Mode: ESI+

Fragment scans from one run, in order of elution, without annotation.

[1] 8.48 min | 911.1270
strong (>30%): 911.121
medium (5-30%): 908.145 908.641 909.610
weak (<5%): 115.075 117.090 175.132 176.140 204.153 233.177 262.200 838.078 907.668 909.151

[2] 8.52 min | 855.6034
strong (>30%): 117.091 851.570 852.075 852.573
medium (5-30%): 175.133 186.125 215.145 244.165 389.249 447.290 621.421 679.454 853.077 853.585

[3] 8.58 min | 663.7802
strong (>30%): 663.777
medium (5-30%): 108.085 117.091 133.088 175.132 233.176 661.451
weak (<5%): 89.059 99.081 137.105 157.125 186.123 215.147 621.442

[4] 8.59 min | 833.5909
strong (>30%): 117.091 186.126 215.145 244.167 273.188 302.208 331.227 389.253 447.295 505.335 563.378 621.419 679.461 737.504

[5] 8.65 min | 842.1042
strong (>30%): 101.095 117.091 175.133 233.173 842.107
medium (5-30%): 99.080 108.087 115.074 157.124 291.216 447.293 621.415 679.461 795.545

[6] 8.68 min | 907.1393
strong (>30%): 99.082 115.075 117.092 157.121 175.135 233.178 244.164 302.208 389.254 447.294 679.460 767.513 903.102 903.610

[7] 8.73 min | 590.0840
strong (>30%): 87.043 108.085 115.075 117.090 137.107 166.128 175.134 195.151 215.150 233.174 447.293 505.333
medium (5-30%): 81.031 157.123

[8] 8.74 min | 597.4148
strong (>30%): 99.081 108.087 115.076 117.090 137.105 157.122 175.132 233.175 247.831 273.187 402.264 447.294
medium (5-30%): 243.158 389.250

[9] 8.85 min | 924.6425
strong (>30%): 924.637
medium (5-30%): 233.175
weak (<5%): 99.081 101.098 117.093 157.121 159.135 166.129 175.132 291.218 872.604 922.018 922.149 922.658

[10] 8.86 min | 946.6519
strong (>30%): 946.649
medium (5-30%): 944.171 944.670
weak (<5%): 108.086 115.075 117.092 157.122 175.134 233.175 262.196 621.428 859.078 873.603 874.107

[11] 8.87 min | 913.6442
strong (>30%): 99.080 115.075 117.089 157.121 175.133 244.164 302.208 505.332 563.376 679.460 737.503 909.614 910.112 910.615

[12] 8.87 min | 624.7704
strong (>30%): 622.029
medium (5-30%): 540.005 623.032
weak (<5%): 245.937 289.944 331.954 393.972 413.976 455.988 475.995 477.992 558.016

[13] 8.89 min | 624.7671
strong (>30%): 622.028
medium (5-30%): 540.006 623.032
weak (<5%): 117.091 331.953 393.972 475.992 477.987 558.016

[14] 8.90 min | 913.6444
strong (>30%): 117.091 175.132 186.124 215.144 233.176 273.187 302.208 389.255 447.293 505.337 679.460 909.611 910.111 910.611

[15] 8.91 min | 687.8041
strong (>30%): 687.796
medium (5-30%): 87.043 108.086 115.074 117.090 137.105 175.133 186.125 686.147
weak (<5%): 99.080 101.094 195.152 215.145 679.463

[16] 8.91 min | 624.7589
strong (>30%): 622.030
medium (5-30%): 540.006 623.032 624.756
weak (<5%): 245.938 246.920 247.933 290.929 331.955 393.970 413.977 475.995 477.989 558.016

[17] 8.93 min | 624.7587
strong (>30%): 622.029
medium (5-30%): 540.005 623.031 624.757
weak (<5%): 245.937 246.921 247.933 331.955 393.970 475.993 477.990 558.016

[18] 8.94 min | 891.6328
strong (>30%): 117.092 175.133 186.124 215.145 244.168 273.187 302.209 331.227 447.294 505.336 621.418 679.460 737.501 853.589

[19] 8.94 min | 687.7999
strong (>30%): 687.796
medium (5-30%): 117.091
weak (<5%): 81.030 87.046 99.082 108.086 115.076 137.108 175.135 215.153 233.174 505.339 679.452 686.145

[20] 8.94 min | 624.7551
strong (>30%): 622.029
medium (5-30%): 540.006 623.031 624.757
weak (<5%): 245.937 393.970 413.978 455.987 475.995 477.992 558.016

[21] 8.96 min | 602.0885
strong (>30%): 99.080 108.086 115.074 117.092 137.107 175.135 233.175 247.830 267.179 409.268
medium (5-30%): 186.124 215.144 244.165 467.312

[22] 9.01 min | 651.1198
strong (>30%): 117.090 175.134 233.173 648.432
medium (5-30%): 87.043 99.082 108.086 166.129 389.252 419.259 447.289 563.382 648.090 648.774

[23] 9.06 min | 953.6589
strong (>30%): 953.658
weak (<5%): 87.043 99.080 108.085 115.075 117.093 175.134 233.176 291.219 349.263 447.297 901.614 951.169 951.687

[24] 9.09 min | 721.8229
strong (>30%): 721.818
medium (5-30%): 108.085 117.092 175.135 233.174 719.836 720.166
weak (<5%): 99.082 115.078 130.099 291.215 447.294 505.334 621.416

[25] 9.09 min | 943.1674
strong (>30%): 101.096 117.089 175.133 215.146 244.167 273.186 563.375 621.420 679.461 723.493 737.509 853.581 939.132 939.639

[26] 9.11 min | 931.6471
strong (>30%): 931.643
medium (5-30%): 117.091 929.665
weak (<5%): 99.082 108.087 115.074 157.120 159.137 175.132 233.175 291.220 349.259 929.171 930.145

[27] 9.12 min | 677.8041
strong (>30%): 99.079 108.086 115.075 117.092 166.126 175.135 186.124 195.808 215.149 233.173 389.257 674.122 674.458
medium (5-30%): 157.124

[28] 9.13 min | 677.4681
strong (>30%): 81.032 108.085 115.075 117.093 137.105 157.121 175.132 191.131 215.152 233.177 244.167 673.791 674.119
medium (5-30%): 505.336

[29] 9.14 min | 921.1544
strong (>30%): 101.096 117.090 175.133 215.146 233.176 244.163 273.187 302.210 447.293 563.376 621.419 679.459 737.502 853.586

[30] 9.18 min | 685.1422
strong (>30%): 81.031 99.080 108.084 115.075 117.091 157.124 175.133 233.176 247.830 409.266 446.289 628.760 629.095 682.449

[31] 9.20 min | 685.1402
strong (>30%): 99.081 108.086 115.074 117.090 157.103 157.125 175.134 233.176 389.259 447.297 563.376 629.094 682.115 682.463

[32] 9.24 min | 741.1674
strong (>30%): 741.164
medium (5-30%): 117.090 233.178 739.177
weak (<5%): 99.080 101.096 108.086 133.087 157.121 175.132 302.712 493.299 738.519 739.501

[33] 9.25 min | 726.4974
strong (>30%): 726.489
medium (5-30%): 87.045 99.079 115.076 117.092 137.107 157.125 175.134 233.173 723.161 724.499 724.831
weak (<5%): 291.214 722.824

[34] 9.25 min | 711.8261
strong (>30%): 711.815
medium (5-30%): 87.044 99.082 108.085 115.077 117.091 175.132 215.153 233.174 563.373 707.815 708.146 708.478 709.479

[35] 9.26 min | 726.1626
strong (>30%): 726.155
medium (5-30%): 99.080 108.086 115.074 117.090 175.134 186.128 233.174 722.492
weak (<5%): 89.060 130.098 173.116 429.283 724.504

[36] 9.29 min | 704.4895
strong (>30%): 99.081 115.073 117.090 175.134 233.176 647.770 649.098 701.470 701.801 702.131 702.797
medium (5-30%): 157.122 389.255 563.373

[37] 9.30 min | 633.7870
strong (>30%): 87.045 108.086 117.090 137.108 166.126 175.132 186.124 215.148 233.175 389.248 447.290
medium (5-30%): 503.319 505.331 563.373

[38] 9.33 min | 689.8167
strong (>30%): 101.094 108.086 115.074 117.091 157.125 175.136 233.174 244.168 389.246 438.292 686.788 687.122 687.460 687.797

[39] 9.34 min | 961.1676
strong (>30%): 961.166
medium (5-30%): 958.687 959.183 959.658
weak (<5%): 101.095 115.074 117.092 175.135 233.176 291.218 911.624 957.189 957.685 958.184

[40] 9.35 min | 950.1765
strong (>30%): 117.090 175.134 244.165 273.186 302.210 389.253 505.335 621.419 679.461 737.503 795.552 853.585 946.141 946.642

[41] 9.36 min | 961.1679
strong (>30%): 961.166
medium (5-30%): 959.657
weak (<5%): 99.079 117.091 233.174 291.225 506.328 679.459 737.510 795.546 853.599 958.193 958.687 959.183

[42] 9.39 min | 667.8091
strong (>30%): 81.032 99.080 115.076 117.093 137.107 166.128 175.133 233.175 389.253 505.332 664.119 664.461
medium (5-30%): 324.225 648.105

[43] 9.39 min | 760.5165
strong (>30%): 760.514
medium (5-30%): 99.080 108.085 117.092 137.107 157.121 175.132 233.174 447.293 756.503 757.178 758.539 758.869
weak (<5%): 706.152

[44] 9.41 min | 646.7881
strong (>30%): 99.080 108.086 115.075 117.090 157.104 157.120 166.129 175.133 186.126 233.175 247.831 389.251 447.296 563.377

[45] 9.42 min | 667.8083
strong (>30%): 99.080 108.085 115.075 117.092 137.107 157.123 166.128 175.133 186.123 215.148 233.177 447.301 664.118 666.111

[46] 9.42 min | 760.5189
strong (>30%): 760.515
medium (5-30%): 99.080 101.095 115.075 117.091 175.134
weak (<5%): 87.044 233.178 253.191 291.222 333.234 756.839 758.533 758.853

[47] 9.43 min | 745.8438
strong (>30%): 745.834
medium (5-30%): 108.085 117.088 137.106 175.134 233.175 741.834 742.168 744.190
weak (<5%): 206.141 244.163 417.272 506.341 742.495

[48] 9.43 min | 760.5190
strong (>30%): 760.514
medium (5-30%): 117.090 175.137 758.531 758.854
weak (<5%): 101.095 108.086 133.085 157.121 233.177 711.462 745.852 757.178 757.542

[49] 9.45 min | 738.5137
strong (>30%): 99.080 117.092 682.129 682.470 682.799 735.483 735.826 736.156
medium (5-30%): 115.073 233.183 424.274 447.292 683.133 736.484

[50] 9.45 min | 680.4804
strong (>30%): 87.044 99.080 101.097 108.086 117.090 137.105 175.133 215.152 233.174 447.301 621.421 677.791 678.126 678.460

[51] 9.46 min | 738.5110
strong (>30%): 99.081 117.092 447.286 682.130 682.466 682.803 683.125 735.821 736.159 736.814
medium (5-30%): 166.128 313.198 497.310 569.377

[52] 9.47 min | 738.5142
strong (>30%): 99.080 117.092 157.125 175.133 215.145 233.174 682.130 682.463 682.796 735.494 735.821 736.495
medium (5-30%): 244.170 683.131

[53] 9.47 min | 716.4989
strong (>30%): 99.079 108.089 117.091 137.106 175.134 186.124 215.147 233.175 291.221 505.326 621.411 712.479 712.820 714.492

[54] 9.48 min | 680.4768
strong (>30%): 87.043 101.097 108.086 115.073 117.091 166.129 175.136 186.123 215.145 233.174 505.335 677.448 677.798 678.121

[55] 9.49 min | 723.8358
strong (>30%): 99.081 115.074 117.090 175.134 233.176 447.296 667.452 667.781 720.812 721.150 721.821
medium (5-30%): 446.284 496.338 721.482

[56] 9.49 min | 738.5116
strong (>30%): 99.081 101.094 117.091 175.134 233.177 468.298 682.127 682.467 682.799 683.125 735.489 736.153 736.485
medium (5-30%): 475.305

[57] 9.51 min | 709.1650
strong (>30%): 99.079 115.075 117.089 186.125 706.141 706.472 706.801 707.154 707.465
medium (5-30%): 157.123 175.135 409.771 563.378 621.429

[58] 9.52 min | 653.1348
strong (>30%): 108.086 115.075 117.090 137.107 166.128 175.133 186.125 195.803 215.149 233.178 273.189
medium (5-30%): 81.030 99.080 447.293

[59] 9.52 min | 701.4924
strong (>30%): 697.809 698.142
medium (5-30%): 99.081 108.085 115.074 117.092 157.122 175.133 233.177 679.455 680.468 697.141 697.468 698.479

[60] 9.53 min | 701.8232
strong (>30%): 87.045 99.081 101.095 108.088 117.091 137.105 157.125 175.134 233.173 447.295 505.337 648.107 697.808 698.146

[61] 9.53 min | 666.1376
strong (>30%): 108.086 117.092 175.135 215.150 233.173 244.165 389.251 447.295 505.339 563.376 621.419 662.778 663.114 663.452

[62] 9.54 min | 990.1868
strong (>30%): 990.190
medium (5-30%): 988.682
weak (<5%): 175.138 233.174 291.210 621.423 680.469 737.502 795.537 986.694 987.129 987.216 987.735 988.195

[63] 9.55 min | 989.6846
strong (>30%): 989.685
medium (5-30%): 987.211 987.714
weak (<5%): 108.085 117.089 175.135 195.144 563.389 737.493 909.635 911.613 982.979 986.427 986.692

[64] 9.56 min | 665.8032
strong (>30%): 99.080 108.086 115.075 117.091 137.106 175.134 215.147 244.167 389.253 563.376 621.417 662.782
medium (5-30%): 273.192 447.292

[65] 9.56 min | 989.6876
strong (>30%): 989.684
weak (<5%): 117.087 175.142 233.181 255.189 331.211 409.305 447.290 563.376 679.466 853.583 969.698 987.206 987.712

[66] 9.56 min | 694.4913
strong (>30%): 99.079 117.091 175.134 233.173 267.178 273.189 496.329 679.474 691.465 691.796 692.135 692.469
medium (5-30%): 447.297 621.418

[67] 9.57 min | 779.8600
strong (>30%): 775.859 779.864
medium (5-30%): 101.096 115.075 117.093 161.119 175.134 447.285 563.390 725.482 775.527 776.197 777.876 778.206

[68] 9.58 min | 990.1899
strong (>30%): 990.188
weak (<5%): 117.091 175.134 233.174 389.254 447.309 503.312 679.457 795.538 853.586 854.583 987.211 987.714 988.216

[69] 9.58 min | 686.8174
strong (>30%): 682.800 683.131 683.469
medium (5-30%): 101.096 108.084 117.090 175.134 233.173 447.292 621.413 667.456 668.119 683.800 686.808

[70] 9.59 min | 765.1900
strong (>30%): 765.186
medium (5-30%): 87.045 99.084 108.086 115.074 117.092 186.125 233.170 467.304 745.842 761.183 761.512 763.196 763.528

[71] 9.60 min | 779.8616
strong (>30%): 779.860
medium (5-30%): 215.143 233.177 731.160 775.850 777.878 778.211
weak (<5%): 99.081 101.098 157.123 175.131 389.256 726.156 776.195

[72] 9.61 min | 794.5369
strong (>30%): 794.532
medium (5-30%): 108.087 115.077 117.090 233.177 792.558 792.884
weak (<5%): 447.303 461.287 541.354 548.360 597.381 765.181 767.500

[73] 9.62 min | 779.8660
strong (>30%): 779.859
medium (5-30%): 99.080 175.134 233.176 775.858
weak (<5%): 115.075 504.819 725.483 725.821 730.830 776.195 776.539 777.865 778.211

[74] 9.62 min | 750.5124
strong (>30%): 746.519 750.508
medium (5-30%): 87.046 101.097 117.089 157.122 175.135 186.124 731.163 746.177 746.834 747.176 748.508 748.861

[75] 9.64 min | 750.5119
strong (>30%): 750.509
medium (5-30%): 99.082 108.086 117.092 166.127 447.286 621.410 737.512 746.163 746.508 746.837 747.184 748.526 748.850

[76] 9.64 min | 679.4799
strong (>30%): 81.032 115.074 117.092 175.135 233.179 447.291 621.422 676.788 677.117 677.451
medium (5-30%): 380.238 389.243 445.273 563.376

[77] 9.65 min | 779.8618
strong (>30%): 779.860
medium (5-30%): 117.088 777.868 778.210
weak (<5%): 185.111 233.821 621.421 668.462 679.467 725.828 730.834 731.173 737.495 776.199

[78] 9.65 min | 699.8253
strong (>30%): 81.030 99.078 108.087 117.090 137.106 157.123 175.134 215.147 233.174 679.463 696.807 697.138 697.472 697.806

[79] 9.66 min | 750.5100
strong (>30%): 750.511
medium (5-30%): 117.092 175.131 195.151 746.503 746.841 748.521 748.853
weak (<5%): 108.086 233.174 563.380 701.468 747.012 747.509

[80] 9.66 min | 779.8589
strong (>30%): 779.862
medium (5-30%): 778.212
weak (<5%): 99.080 115.073 117.093 157.122 263.168 417.269 475.291 667.791 776.046 776.176 776.539 777.877

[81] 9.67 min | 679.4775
strong (>30%): 99.079 108.086 117.091 175.133 186.124 267.179 409.268 438.288 445.279 447.296 621.420 676.788 677.124 677.456

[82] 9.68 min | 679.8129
strong (>30%): 115.075 117.090 157.104 157.120 175.134 215.144 233.176 247.832 267.176 438.292 676.795 677.122 677.458 677.787

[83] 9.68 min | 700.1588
strong (>30%): 117.091 137.109 157.120 175.133 233.174 302.215 447.292 563.374 564.382 696.811 697.134 697.480 697.993 700.158

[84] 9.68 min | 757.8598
strong (>30%): 701.476 701.812 702.141
medium (5-30%): 99.080 101.095 108.086 117.089 175.136 186.123 233.179 381.244 702.471 755.503 755.827

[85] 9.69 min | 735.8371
strong (>30%): 735.834
medium (5-30%): 108.086 117.091 175.132 233.175 621.409 679.455 682.129 682.460 716.141 731.503 731.822 732.169 732.492

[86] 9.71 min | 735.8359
strong (>30%): 735.834
medium (5-30%): 99.080 115.076 117.089 253.845 679.461 682.119 716.487 731.832 732.163 732.504 734.175
weak (<5%): 87.042 687.132

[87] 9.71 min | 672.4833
strong (>30%): 99.079 108.085 117.092 166.127 175.134 186.124 668.789 669.130 670.941
medium (5-30%): 137.106 195.804 215.154 447.289 563.379

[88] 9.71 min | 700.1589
strong (>30%): 101.093 117.091 157.120 175.130 215.144 389.252 487.324 621.415 679.451 696.704 697.145 697.472 698.002 700.154

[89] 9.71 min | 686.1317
strong (>30%): 682.463 682.797 686.133
medium (5-30%): 108.087 117.090 137.106 175.134 195.808 233.174 389.251 505.332 563.375 679.461 683.133

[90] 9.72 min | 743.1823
strong (>30%): 686.142 686.804 687.138 687.466 740.167 740.495
medium (5-30%): 87.045 99.081 233.177 409.265 433.289 453.286 554.377 740.831

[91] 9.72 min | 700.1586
strong (>30%): 117.090 157.123 175.132 186.125 195.149 244.166 267.177 563.378 679.462 696.466 696.809 697.146 697.490 698.001
